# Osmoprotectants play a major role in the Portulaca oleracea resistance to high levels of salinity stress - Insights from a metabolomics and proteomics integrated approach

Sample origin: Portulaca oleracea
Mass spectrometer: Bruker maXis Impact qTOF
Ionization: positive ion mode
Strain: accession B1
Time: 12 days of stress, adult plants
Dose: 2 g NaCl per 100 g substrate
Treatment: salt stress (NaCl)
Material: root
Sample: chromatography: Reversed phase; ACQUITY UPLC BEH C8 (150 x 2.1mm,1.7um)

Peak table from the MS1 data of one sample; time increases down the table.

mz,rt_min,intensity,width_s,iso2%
897.1,11.54,1.0e3,11,-
424.4,11.54,8.8e2,5,-
739.9,11.55,9.0e2,9,-
758.6,11.55,8.6e2,5,-
430.9,11.56,9.8e2,10,-
896.6,11.57,1.3e3,15,-
307.2,11.58,2.6e3,4,-
797.6,11.58,1.3e3,12,-
468.4,11.59,8.9e2,20,-
368.4,11.59,8.2e2,5,-
285.0,11.60,2.2e3,7,-
327.2,11.60,1.4e3,3,-
983.7,11.60,8.8e2,6,-
839.1,11.60,8.5e2,5,-
362.9,11.62,1.4e3,4,-
855.6,11.62,1.1e3,10,-
647.5,11.63,2.1e3,6,-
471.5,11.63,8.5e2,5,-
867.6,11.65,9.5e2,3,-
323.1,11.65,2.5e3,2,-
409.4,11.65,1.4e3,7,-
301.1,11.66,1.8e3,15,-
453.5,11.66,1.1e3,7,-
758.9,11.66,8.5e2,19,-
307.2,11.67,2.6e3,8,-
362.9,11.67,1.7e3,4,-
758.6,11.67,9.1e2,14,-
327.2,11.68,1.7e3,6,-
293.2,11.69,1.8e3,33,-
354.3,11.69,1.3e3,20,-
739.5,11.69,1.0e3,30,-
839.1,11.70,1.1e3,12,-
739.2,11.70,1.1e3,6,-
491.4,11.70,9.1e2,5,-
817.3,11.72,1.1e3,7,-
438.4,11.72,8.3e2,14,-
430.9,11.73,1.0e3,7,-
409.4,11.75,1.7e3,7,-
393.4,11.75,1.4e3,18,-
362.9,11.75,1.2e3,5,-
